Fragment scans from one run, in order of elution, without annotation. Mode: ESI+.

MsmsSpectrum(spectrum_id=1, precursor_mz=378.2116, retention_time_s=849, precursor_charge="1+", ms2=[(101.1224,27),(113.1435,28),(123.1566,36),(137.1672,12),(141.0694,18),(142.1416,17),(155.1901,10),(157.1566,34),(237.2411,10),(248.1752,33),(289.3323,13),(311.2727,11),(318.1962,22),(331.3044,13),(343.3315,15),(359.3088,41),(360.3157,100),(361.3209,60)])

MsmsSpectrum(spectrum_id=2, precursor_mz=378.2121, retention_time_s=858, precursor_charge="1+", ms2=[(99.0710,62),(101.0773,30),(109.1434,20),(111.1390,14),(113.0448,52),(115.0687,66),(123.1516,57),(131.1259,18),(141.0497,38),(157.1141,33),(248.2280,60),(262.1495,16),(289.2849,21),(318.2700,27),(332.3646,13),(359.4385,47),(360.4088,100),(361.2900,70)])

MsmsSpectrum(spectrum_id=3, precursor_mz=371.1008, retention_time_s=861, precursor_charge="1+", ms2=[(266.9994,31),(281.0515,7),(285.0100,100),(299.0613,6),(355.0706,63)])

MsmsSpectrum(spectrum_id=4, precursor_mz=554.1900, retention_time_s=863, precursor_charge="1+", ms2=[(221.1717,6),(223.1687,7),(355.1185,5),(356.1910,5),(357.1697,6),(371.1077,31),(372.1532,30),(373.1213,100),(437.3414,4),(445.2455,7),(446.3147,7),(447.1787,49),(493.3801,4),(494.3754,6),(519.4943,4),(535.4583,9),(536.4938,8),(537.5462,20)])

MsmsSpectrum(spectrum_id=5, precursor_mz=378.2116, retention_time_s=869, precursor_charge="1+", ms2=[(97.1033,54),(99.0850,55),(113.0650,32),(115.0451,49),(123.0903,45),(137.1302,12),(141.1331,38),(157.1442,58),(159.1661,12),(189.1986,13),(236.8411,16),(248.1648,26),(289.2910,37),(318.2845,16),(343.0431,31),(359.4251,33),(360.2982,100),(361.3161,68)])

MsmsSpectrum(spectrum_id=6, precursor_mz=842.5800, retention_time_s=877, ms2=[(184.0678,16),(468.2757,24),(485.4613,100),(496.7967,20),(497.7533,28),(549.2801,12),(610.3467,13),(657.6839,13),(670.4158,13),(672.6179,13),(702.5964,86),(712.6360,29),(781.6934,17),(782.5876,12),(783.5552,18),(798.7090,13),(824.6742,89),(833.4850,14)])

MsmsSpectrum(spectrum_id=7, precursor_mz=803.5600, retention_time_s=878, ms2=[(100.9208,5),(137.0528,6),(184.0740,23),(219.1741,100),(220.1775,70),(221.1799,15),(348.0972,7),(348.3220,5),(656.7599,7),(666.6826,7)])

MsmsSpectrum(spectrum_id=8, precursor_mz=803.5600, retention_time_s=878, ms2=[(203.1408,6),(219.1705,100),(220.1720,81),(221.1797,19),(729.6365,5),(730.5322,10),(785.0396,6),(785.7980,17),(786.5950,28),(787.3542,6)])

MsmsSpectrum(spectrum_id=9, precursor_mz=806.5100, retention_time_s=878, ms2=[(241.1685,9),(370.2192,52),(588.4001,100)])

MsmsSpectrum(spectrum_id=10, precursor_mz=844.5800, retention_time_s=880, ms2=[(369.3770,25),(468.1899,29),(504.2635,29),(571.9814,24),(600.5391,29),(664.7613,33),(676.6857,26),(714.5215,54),(723.2745,30),(755.6990,26),(781.8270,38),(782.8016,29),(784.8002,35),(785.7045,100),(808.8960,26),(826.0304,36),(826.7766,79),(827.4916,30)])

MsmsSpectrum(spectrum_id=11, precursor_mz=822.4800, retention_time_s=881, ms2=[(184.1150,4),(386.2433,10),(549.6470,6),(604.3807,100),(692.5756,8),(761.9785,6),(762.6890,16),(763.5784,14),(766.5691,7),(787.7412,4),(804.6170,13)])

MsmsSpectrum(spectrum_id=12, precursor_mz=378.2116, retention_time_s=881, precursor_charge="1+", ms2=[(97.1151,24),(99.0768,38),(109.1376,12),(111.1255,19),(113.1111,24),(123.0771,27),(141.1214,30),(151.1944,9),(153.0845,10),(155.1568,11),(157.0395,25),(248.1320,35),(303.1459,10),(318.2194,12),(343.2424,13),(359.3359,27),(360.2903,100),(361.1915,42)])

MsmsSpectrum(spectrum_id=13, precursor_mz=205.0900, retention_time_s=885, ms2=[(123.0752,5),(135.1597,7),(145.0735,6),(147.1284,11),(149.0844,100),(159.1657,9),(164.0239,6),(188.1708,5)])

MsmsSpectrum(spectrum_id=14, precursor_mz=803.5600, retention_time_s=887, ms2=[(203.1477,9),(204.1828,6),(219.1880,100),(220.1722,79),(221.1696,21),(729.6087,5),(730.5535,10),(785.6799,14),(786.6194,39)])

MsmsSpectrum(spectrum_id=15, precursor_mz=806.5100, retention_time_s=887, ms2=[(241.1361,9),(370.1743,55),(588.3686,100)])

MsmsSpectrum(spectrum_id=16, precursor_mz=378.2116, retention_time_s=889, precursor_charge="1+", ms2=[(95.0779,12),(97.0439,32),(99.1348,36),(101.0827,26),(113.0932,27),(115.1279,38),(123.0703,31),(137.1008,13),(141.1055,35),(155.1604,14),(157.1739,25),(231.1847,14),(248.1972,20),(289.1392,13),(318.2086,15),(359.4149,38),(360.2963,100),(361.3048,38)])

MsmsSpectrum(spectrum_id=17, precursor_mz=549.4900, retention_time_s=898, ms2=[(121.1388,9),(123.0745,17),(135.1427,13),(137.1697,13),(149.0996,10),(221.2109,9),(237.2109,100),(239.2048,54),(293.3107,13),(313.3171,20),(419.1538,13),(461.3252,11),(475.3409,17),(489.3211,17),(530.7524,11),(531.4436,45),(532.4003,13),(540.7843,9)])

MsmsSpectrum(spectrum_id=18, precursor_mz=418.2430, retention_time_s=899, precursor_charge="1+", ms2=[(123.0691,7),(127.1293,43),(149.0143,19),(261.2592,6),(275.2432,50),(289.2070,13),(291.2221,7),(293.1828,15),(331.3759,7),(359.2745,17),(361.3526,9),(363.2319,24),(373.4477,12),(383.2882,10),(384.3043,8),(400.6764,13),(401.3340,100),(402.2321,24)])

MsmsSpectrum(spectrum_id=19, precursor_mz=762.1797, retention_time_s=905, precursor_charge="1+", ms2=[(91.8644,8),(155.0114,6),(184.0737,100),(185.0763,9),(185.9542,6),(253.8884,6),(264.7267,6),(266.0759,5),(301.3364,7),(395.2842,6),(447.1382,6),(483.6600,7),(578.4817,21),(644.8010,7)])

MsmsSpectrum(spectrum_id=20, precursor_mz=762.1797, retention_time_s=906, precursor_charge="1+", ms2=[(623.0953,8),(631.5565,4),(655.1653,27),(701.5575,5),(702.6461,7),(703.6362,4),(711.3319,7),(727.2158,24),(729.3600,4),(743.9405,17),(745.1786,100)])

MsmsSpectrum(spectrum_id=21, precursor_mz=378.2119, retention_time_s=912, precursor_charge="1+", ms2=[(99.0547,59),(101.0689,34),(111.1406,29),(113.1052,20),(123.0484,39),(125.0656,12),(141.1308,35),(151.1413,11),(157.1266,38),(231.1538,18),(248.2085,50),(279.1785,11),(289.2732,14),(290.3059,12),(318.2994,23),(343.1906,16),(360.2206,100),(361.2494,53)])

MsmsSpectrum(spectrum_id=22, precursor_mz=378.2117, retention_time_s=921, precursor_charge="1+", ms2=[(97.0966,31),(101.1377,23),(111.1508,14),(113.1129,29),(115.1150,27),(123.0986,34),(141.1228,26),(142.1114,22),(157.0646,44),(191.1058,11),(231.1370,13),(248.1283,28),(280.2520,13),(318.2194,17),(342.2951,16),(359.4189,29),(360.3979,100),(361.2008,64)])

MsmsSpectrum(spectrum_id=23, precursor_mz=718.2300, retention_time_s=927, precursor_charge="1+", ms2=[(297.1726,7),(355.1613,18),(356.1299,10),(357.1391,16),(371.1810,10),(372.2262,10),(373.1928,13),(429.1345,44),(430.1923,43),(431.1447,94),(445.1714,19),(446.1429,16),(447.1646,44),(521.2581,7),(653.1781,14),(669.1592,100),(682.3264,6),(683.2953,66)])

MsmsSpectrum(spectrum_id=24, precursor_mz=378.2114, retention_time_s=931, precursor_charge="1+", ms2=[(97.1098,39),(99.1109,89),(101.1209,40),(111.1133,37),(113.1375,29),(115.1020,72),(123.1362,33),(125.1565,17),(137.1645,23),(141.1678,46),(142.0965,21),(157.1618,43),(248.2168,31),(290.2175,36),(319.2798,21),(343.2922,17),(360.3217,100),(361.2848,60)])

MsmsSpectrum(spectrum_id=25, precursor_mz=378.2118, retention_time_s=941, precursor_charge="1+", ms2=[(97.1189,32),(99.0406,55),(101.0751,21),(111.1137,25),(113.1144,33),(115.0908,41),(123.1206,35),(141.1506,28),(157.1622,39),(173.1328,14),(231.2184,16),(248.1383,29),(304.1776,17),(318.2208,17),(359.3519,25),(360.2950,100),(361.2947,37),(369.4066,16)])

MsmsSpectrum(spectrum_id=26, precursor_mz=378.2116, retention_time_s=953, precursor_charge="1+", ms2=[(97.0605,42),(99.0517,56),(101.1264,28),(108.9974,20),(111.0983,32),(113.0782,42),(115.0938,42),(123.1394,47),(137.0689,15),(141.0677,35),(157.0255,48),(248.1537,26),(318.2916,29),(342.3356,15),(343.3970,25),(359.4101,28),(360.3254,100),(361.2170,67)])

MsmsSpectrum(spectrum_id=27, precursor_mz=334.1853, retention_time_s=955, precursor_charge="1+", ms2=[(97.0419,25),(109.0691,17),(113.0967,17),(115.1007,17),(123.1188,14),(131.0738,14),(139.1298,16),(157.1029,21),(167.1374,10),(169.2164,26),(171.0336,27),(204.2534,12),(250.2301,9),(274.2138,10),(288.1972,12),(298.2589,16),(316.3307,100),(317.2612,74)])

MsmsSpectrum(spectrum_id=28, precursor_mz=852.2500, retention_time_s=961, ms2=[(281.0186,6),(355.0553,41),(356.0624,23),(357.0776,34),(371.1658,10),(372.1705,6),(373.1406,8),(429.1184,8),(430.2218,9),(431.1382,9),(445.1346,10),(447.1074,10),(503.2236,7),(504.0770,6),(505.1162,14),(521.1289,5),(579.1849,6),(817.1238,100)])

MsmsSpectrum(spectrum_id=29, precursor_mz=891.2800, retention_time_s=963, ms2=[(381.1410,35),(385.2322,30),(461.2593,27),(591.4045,50),(603.0800,28),(609.2444,25),(686.0542,25),(689.3005,30),(759.6071,27),(760.5658,31),(761.6084,40),(776.5052,27),(803.6008,26),(830.8893,27),(831.7120,53),(855.7212,28),(870.6848,29),(873.5349,100)])

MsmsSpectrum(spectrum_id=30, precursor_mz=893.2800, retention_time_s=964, ms2=[(266.1341,14),(287.1024,17),(351.4169,19),(562.0299,17),(563.4041,16),(607.4321,100),(627.6633,20),(633.3340,32),(655.5103,21),(702.5042,13),(705.5239,23),(763.1280,26),(832.4696,16),(833.6347,18),(834.7253,13),(837.5935,39),(874.8612,19),(875.7430,27)])

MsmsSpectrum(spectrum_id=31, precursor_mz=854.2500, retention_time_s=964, ms2=[(282.0650,8),(283.1440,9),(355.0697,15),(356.0483,19),(357.0900,30),(358.0744,10),(359.0811,15),(372.1740,6),(373.2124,13),(446.4070,9),(447.2183,8),(505.2250,8),(506.2612,8),(579.2465,8),(581.0579,7),(767.5598,81),(819.1229,100),(837.7338,8)])

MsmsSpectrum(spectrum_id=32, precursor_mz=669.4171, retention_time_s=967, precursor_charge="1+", ms2=[(308.2726,63),(309.2366,60),(311.2680,21),(362.3215,40),(365.3712,23),(367.2731,19),(409.3544,16),(425.2488,21),(481.3307,27),(537.4253,21),(539.4263,74),(555.1543,23),(581.4302,19),(609.5211,44),(611.3893,93),(613.4122,17),(651.5117,100),(652.5294,28)])

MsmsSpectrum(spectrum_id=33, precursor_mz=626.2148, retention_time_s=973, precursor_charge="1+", ms2=[(203.1919,5),(281.0891,25),(297.1636,16),(298.9930,9),(313.1768,17),(339.3335,52),(340.3024,8),(341.3347,14),(369.2503,5),(429.1152,26),(445.1399,32),(519.1682,100),(607.6506,5),(608.4633,6),(609.1931,7)])

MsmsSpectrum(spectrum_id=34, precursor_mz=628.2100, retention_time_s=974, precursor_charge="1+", ms2=[(281.1288,13),(283.1380,14),(297.1129,10),(299.1445,14),(339.3513,11),(341.3712,17),(345.3582,16),(429.2024,7),(431.2375,19),(445.1588,9),(446.3339,8),(447.1451,25),(469.4120,8),(519.3459,11),(520.2242,12),(521.1767,100),(610.6994,18),(611.4910,21)])

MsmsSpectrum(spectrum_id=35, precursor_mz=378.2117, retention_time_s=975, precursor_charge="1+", ms2=[(88.9779,11),(97.0939,42),(99.1246,59),(111.1349,15),(113.0739,37),(115.1227,49),(123.0784,28),(155.1556,13),(157.1524,33),(203.2487,11),(248.1900,33),(264.0323,17),(318.1891,21),(342.3443,19),(343.2969,13),(360.3424,100),(361.3217,79),(369.4280,16)])

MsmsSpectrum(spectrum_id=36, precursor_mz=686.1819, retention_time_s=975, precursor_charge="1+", ms2=[(223.0640,47),(225.0434,16),(266.9995,7),(281.0515,37),(285.0100,21),(297.0830,5),(299.0622,33),(341.0183,11),(355.0706,100),(359.0291,11),(371.1012,5),(429.0892,14)])

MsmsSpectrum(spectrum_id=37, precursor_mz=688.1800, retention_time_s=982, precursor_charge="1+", ms2=[(184.0730,14),(223.0637,83),(224.0644,18),(225.0462,32),(281.0510,55),(282.0514,18),(283.0485,32),(285.0087,27),(287.0070,16),(299.0613,42),(300.0634,13),(301.0591,34),(343.0169,13),(355.0705,96),(356.0703,49),(357.0679,100),(429.0867,12),(431.0858,20)])

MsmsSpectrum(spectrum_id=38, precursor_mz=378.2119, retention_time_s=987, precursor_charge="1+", ms2=[(95.1162,13),(99.1312,49),(101.1346,15),(111.1396,11),(113.0641,14),(115.0995,30),(125.1242,9),(139.1151,9),(141.1121,24),(157.1263,36),(171.1307,10),(234.1447,8),(248.1540,36),(318.3011,20),(343.2808,12),(359.4170,19),(360.3198,100),(361.2122,31)])

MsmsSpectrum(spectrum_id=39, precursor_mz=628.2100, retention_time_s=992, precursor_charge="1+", ms2=[(225.1235,4),(265.3183,9),(271.2069,9),(339.3527,23),(340.3532,8),(345.3952,18),(355.1127,17),(356.1661,10),(357.1495,31),(371.1467,64),(372.1255,36),(373.1536,100),(431.2024,8),(445.1450,18),(446.2615,16),(447.1675,65),(521.2237,14),(611.6417,6)])

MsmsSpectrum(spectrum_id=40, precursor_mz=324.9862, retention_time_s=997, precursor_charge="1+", ms2=[(139.1574,13),(153.1986,8),(163.1129,7),(165.1948,9),(193.1363,14),(195.2180,12),(197.1810,8),(211.2562,10),(221.1814,9),(247.2941,8),(251.2399,10),(265.2342,43),(273.1169,8),(279.2271,20),(289.2672,49),(297.2224,12),(306.3306,27),(307.2330,100)])

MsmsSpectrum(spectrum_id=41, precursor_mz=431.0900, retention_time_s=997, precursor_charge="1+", ms2=[(147.0658,9),(149.0450,54),(150.0439,10),(151.0418,14),(167.0554,8),(225.0430,7),(325.9880,4),(326.9847,9),(341.0184,31),(342.0185,58),(343.0158,100),(359.0290,28),(360.0294,53),(361.0266,98),(431.0872,10)])

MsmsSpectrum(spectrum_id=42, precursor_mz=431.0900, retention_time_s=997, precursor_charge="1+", ms2=[(341.0534,30),(342.0686,54),(343.0273,100),(359.0367,7),(360.0210,12),(360.9895,29)])

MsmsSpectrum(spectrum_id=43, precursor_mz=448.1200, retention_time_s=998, ms2=[(104.1160,5),(149.0449,25),(150.0437,14),(151.0421,8),(157.8985,4),(167.0553,5),(183.0898,5),(240.2686,5),(308.1049,5),(324.9727,5),(340.9879,6),(342.0170,19),(343.0176,31),(344.0156,81),(360.0320,21),(361.0272,44),(362.0270,100),(432.0931,12)])

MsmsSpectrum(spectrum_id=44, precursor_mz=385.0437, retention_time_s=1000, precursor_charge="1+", ms2=[(123.1281,15),(137.0709,11),(181.1165,14),(183.1618,11),(213.1844,12),(227.1851,7),(253.2415,11),(255.1988,41),(293.2954,9),(311.2480,11),(324.3130,11),(325.2243,26),(327.0960,9),(339.3001,12),(341.3724,9),(343.2545,8),(366.3617,26),(367.2943,100)])

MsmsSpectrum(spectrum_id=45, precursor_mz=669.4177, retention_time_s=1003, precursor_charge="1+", ms2=[(120.9660,12),(123.0416,13),(197.8239,7),(267.1223,10),(324.9742,10),(337.7759,7),(430.3303,8),(443.1593,11),(499.2408,100),(500.2439,37),(514.9443,8),(549.4891,24),(550.4969,10),(555.3028,98),(556.3064,20),(571.4713,15),(611.3627,18),(612.3590,7)])

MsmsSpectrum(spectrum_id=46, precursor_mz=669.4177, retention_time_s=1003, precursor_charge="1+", ms2=[(195.1707,5),(235.2227,5),(251.2000,5),(351.3280,7),(425.3714,14),(441.4625,5),(481.3472,5),(539.3850,14),(544.5283,6),(549.8395,10),(571.6436,77),(581.5102,13),(593.4717,6),(595.4823,9),(609.6097,11),(611.4628,100),(651.5751,23),(652.5984,9)])

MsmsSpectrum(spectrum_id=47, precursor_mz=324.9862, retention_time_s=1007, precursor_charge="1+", ms2=[(109.1313,8),(123.1110,8),(153.1441,7),(167.1926,7),(169.1611,14),(179.1362,8),(197.0328,6),(225.0269,6),(237.2510,9),(251.1463,8),(253.1780,7),(265.2181,9),(267.2166,11),(279.2231,31),(289.3232,16),(293.3145,7),(306.3641,14),(307.2102,100)])

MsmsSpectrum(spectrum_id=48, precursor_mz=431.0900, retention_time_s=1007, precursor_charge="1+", ms2=[(147.0659,7),(149.0449,38),(150.0443,5),(151.0418,14),(167.0553,8),(225.0439,4),(311.2943,8),(326.9864,6),(341.0173,20),(342.0186,25),(343.0159,97),(359.0292,19),(360.0293,23),(361.0265,100),(431.0874,10)])

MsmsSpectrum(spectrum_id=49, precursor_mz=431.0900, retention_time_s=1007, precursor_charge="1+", ms2=[(341.0417,18),(342.0712,30),(343.0788,100),(359.0395,5),(360.2483,9),(361.1287,23)])

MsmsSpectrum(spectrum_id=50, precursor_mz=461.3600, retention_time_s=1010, ms2=[(83.0939,5),(85.0861,33),(99.1113,38),(113.1537,12),(141.1683,60),(149.0541,14),(155.1339,55),(289.0794,100),(303.1637,70),(307.1737,34),(321.2525,23),(425.2878,6),(443.4356,20)])

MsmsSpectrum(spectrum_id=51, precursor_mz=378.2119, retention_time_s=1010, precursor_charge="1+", ms2=[(101.1222,24),(111.1426,27),(113.1201,38),(115.0692,46),(121.1445,12),(123.0977,19),(141.1380,38),(157.0824,26),(159.0812,13),(231.1920,16),(248.2238,45),(289.3417,12),(318.2889,20),(342.2510,17),(343.2809,17),(359.3260,22),(360.2355,100),(361.2289,46)])

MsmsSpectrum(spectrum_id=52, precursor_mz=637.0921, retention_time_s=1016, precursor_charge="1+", ms2=[(147.0658,13),(149.0450,82),(167.0556,13),(221.0845,36),(239.0950,13),(281.0515,15),(299.0621,14),(326.9664,7),(341.0177,5),(344.9769,14),(393.0863,6),(415.0374,16),(460.9517,100),(475.0038,13),(478.9619,5),(525.1795,19),(549.0235,5),(581.2432,39)])

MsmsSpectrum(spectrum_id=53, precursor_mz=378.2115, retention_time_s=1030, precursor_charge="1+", ms2=[(95.1205,24),(99.1378,69),(101.0978,38),(113.1331,56),(115.1018,48),(127.1126,22),(141.0959,27),(142.1671,20),(157.1563,45),(171.1271,16),(231.2040,24),(248.2227,57),(290.2921,21),(318.3100,18),(319.3215,16),(359.2543,52),(360.3145,100),(361.2003,67)])

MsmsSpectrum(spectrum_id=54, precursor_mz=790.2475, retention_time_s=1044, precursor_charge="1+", ms2=[(149.0449,15),(184.0733,6),(221.0849,5),(223.0640,15),(225.0433,13),(237.0796,71),(266.9988,12),(281.0515,36),(285.0098,34),(299.0620,34),(341.0179,40),(344.9759,5),(355.0703,100),(359.0290,40),(371.0999,5),(415.0390,9),(429.0881,9)])

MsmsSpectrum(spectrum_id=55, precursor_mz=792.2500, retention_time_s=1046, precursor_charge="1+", ms2=[(184.0624,56),(281.0567,25),(355.1703,15),(357.1460,16),(371.1446,16),(373.2314,17),(429.2513,25),(430.2150,20),(431.1569,37),(445.2086,16),(447.1393,16),(503.1575,38),(504.1957,39),(505.1706,91),(521.2219,17),(742.6931,32),(743.3478,100),(757.3354,60)])

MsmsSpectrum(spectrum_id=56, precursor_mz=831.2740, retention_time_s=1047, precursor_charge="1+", ms2=[(184.0128,100),(185.1534,4),(476.4267,16),(577.2814,16),(701.5685,5),(711.6842,7),(743.5645,13),(744.6161,7),(770.6243,10),(771.5562,22),(772.5836,5),(813.7576,5)])

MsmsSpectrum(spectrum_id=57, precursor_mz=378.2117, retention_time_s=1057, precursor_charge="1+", ms2=[(97.0683,37),(99.0467,38),(101.0502,24),(111.0615,24),(113.1398,38),(115.1190,47),(123.1161,22),(131.1591,18),(137.0508,30),(139.1794,12),(142.1510,21),(157.1685,41),(171.1132,13),(248.2948,21),(318.2298,18),(359.3101,23),(360.3585,100),(361.2619,56)])

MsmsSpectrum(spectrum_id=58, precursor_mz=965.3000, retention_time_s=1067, ms2=[(564.2260,35),(602.5334,39),(648.3046,36),(675.4816,45),(723.6240,37),(777.7191,47),(829.6813,51),(877.5808,73),(879.7028,52),(880.7128,40),(902.6527,31),(905.8311,50),(906.9181,63),(907.7571,32),(929.4478,34),(946.7202,56),(947.7010,100),(956.0324,45)])

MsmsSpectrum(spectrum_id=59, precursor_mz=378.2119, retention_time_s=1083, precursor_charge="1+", ms2=[(99.0383,72),(109.1312,16),(111.0994,55),(113.1272,34),(115.1284,44),(123.0974,62),(141.1369,35),(142.1513,22),(157.1404,39),(248.2231,39),(319.3788,17),(332.2267,17),(334.3835,14),(341.9050,20),(343.2116,22),(359.4335,28),(360.3081,100),(361.3031,76)])

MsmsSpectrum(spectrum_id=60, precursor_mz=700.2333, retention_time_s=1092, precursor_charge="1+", ms2=[(149.0452,10),(223.0642,16),(225.0433,9),(266.9994,9),(281.0512,24),(285.0099,40),(299.0618,22),(355.0703,100)])

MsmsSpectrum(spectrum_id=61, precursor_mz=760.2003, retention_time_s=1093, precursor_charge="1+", ms2=[(149.0450,4),(184.0736,40),(185.0771,12),(186.0778,10),(223.0639,43),(225.0433,19),(266.9993,9),(281.0514,40),(285.0099,29),(299.0621,35),(341.0179,13),(355.0705,100),(359.0288,13),(371.1013,5),(429.0889,11)])

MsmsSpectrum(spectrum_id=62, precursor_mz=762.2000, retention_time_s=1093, ms2=[(184.0735,14),(223.0638,53),(224.0639,14),(225.0567,15),(281.0512,37),(282.0515,12),(283.0487,16),(285.0099,19),(287.0072,9),(299.0613,31),(300.0629,12),(301.0592,15),(355.0703,100),(356.0705,47),(357.0677,86),(371.1024,10),(429.0903,11),(431.0871,14)])

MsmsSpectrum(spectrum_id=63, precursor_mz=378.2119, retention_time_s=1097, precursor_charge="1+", ms2=[(99.1331,39),(111.1359,25),(113.1230,27),(114.9922,41),(123.1206,38),(131.1660,11),(141.1388,24),(157.1601,23),(159.1440,11),(246.2335,10),(248.2125,39),(261.2752,10),(318.2771,22),(342.2982,11),(343.2214,27),(359.3670,32),(360.3994,100),(361.2459,52)])

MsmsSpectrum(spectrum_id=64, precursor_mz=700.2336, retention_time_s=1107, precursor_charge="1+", ms2=[(149.0449,8),(223.0638,21),(225.0434,11),(266.9988,11),(281.0513,29),(285.0097,36),(299.0621,29),(341.0178,26),(355.0703,100),(359.0287,28),(371.1013,5),(429.0892,6)])

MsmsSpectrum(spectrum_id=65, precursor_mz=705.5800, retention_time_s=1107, ms2=[(184.0734,100),(185.0770,25),(186.0778,11)])

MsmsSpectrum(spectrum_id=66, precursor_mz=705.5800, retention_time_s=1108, ms2=[(184.0946,100),(185.0888,26),(186.1144,8),(686.6932,7),(687.6879,12)])

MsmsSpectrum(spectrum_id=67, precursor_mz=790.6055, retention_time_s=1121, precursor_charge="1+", ms2=[(184.0734,100),(229.2133,4),(298.7103,5),(310.2501,5),(356.3941,5),(430.0647,5),(594.3967,5),(598.8401,4),(649.5187,6),(672.6414,4)])

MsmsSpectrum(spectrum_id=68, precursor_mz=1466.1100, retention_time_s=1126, ms2=[(732.7322,79),(733.6980,100),(734.6759,36),(746.7018,10),(747.7123,15),(748.7733,5),(916.8022,6)])

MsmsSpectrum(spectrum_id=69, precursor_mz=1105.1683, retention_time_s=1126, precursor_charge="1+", ms2=[(755.7522,6),(833.1589,7),(849.7439,4),(879.1759,6),(953.3636,6),(966.4824,8),(967.2718,62),(983.2401,32),(997.1810,6),(998.3930,14),(999.2985,51),(1041.3284,7),(1054.5785,6),(1055.2886,70),(1071.2123,100),(1072.1150,5)])

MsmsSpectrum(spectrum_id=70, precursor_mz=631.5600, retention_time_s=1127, ms2=[(271.2399,6),(272.2526,7),(341.3464,89),(342.3015,100),(343.2888,18)])

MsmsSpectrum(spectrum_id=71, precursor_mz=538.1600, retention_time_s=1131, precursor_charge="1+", ms2=[(147.0657,16),(149.0450,97),(151.0416,26),(167.0555,16),(221.0844,17),(281.0514,91),(282.0520,43),(283.0486,98),(299.0619,82),(300.0623,43),(301.0592,87),(328.9630,14),(343.0157,18),(346.9742,29),(361.0260,19),(415.0378,15),(416.0378,22),(417.0353,100)])

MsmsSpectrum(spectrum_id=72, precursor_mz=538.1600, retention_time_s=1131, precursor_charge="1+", ms2=[(281.1042,12),(282.0883,7),(283.0904,14),(299.0532,4),(301.0566,5),(504.2554,10),(505.1735,50),(520.4335,31),(521.2156,100)])

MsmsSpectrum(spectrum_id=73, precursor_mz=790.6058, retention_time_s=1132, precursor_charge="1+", ms2=[(476.3881,4),(478.5347,5),(605.7453,20),(648.8029,10),(649.6589,43),(661.9471,6),(662.8003,6),(732.6632,100)])

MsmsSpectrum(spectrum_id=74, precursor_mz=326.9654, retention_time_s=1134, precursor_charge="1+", ms2=[(121.1166,23),(209.1957,43),(210.1147,29),(223.1458,16),(225.0143,31),(226.0804,13),(239.1143,19),(245.2757,14),(251.2308,37),(255.1146,13),(267.2440,40),(268.1055,20),(269.1453,17),(271.2440,11),(278.1695,16),(285.2728,38),(292.3618,49),(309.2351,100)])

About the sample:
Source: Homo sapiens
Acquired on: LTQ Orbitrap Velos
Preparation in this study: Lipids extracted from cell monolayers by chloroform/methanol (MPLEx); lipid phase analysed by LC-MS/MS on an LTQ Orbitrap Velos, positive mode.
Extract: chloroform/methanol lipid phase (MPLEx)
Time: 24 h
Treatment: mock infection (no virus)
Method: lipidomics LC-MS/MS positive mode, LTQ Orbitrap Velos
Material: hepatocarcinoma cell line cells
Title: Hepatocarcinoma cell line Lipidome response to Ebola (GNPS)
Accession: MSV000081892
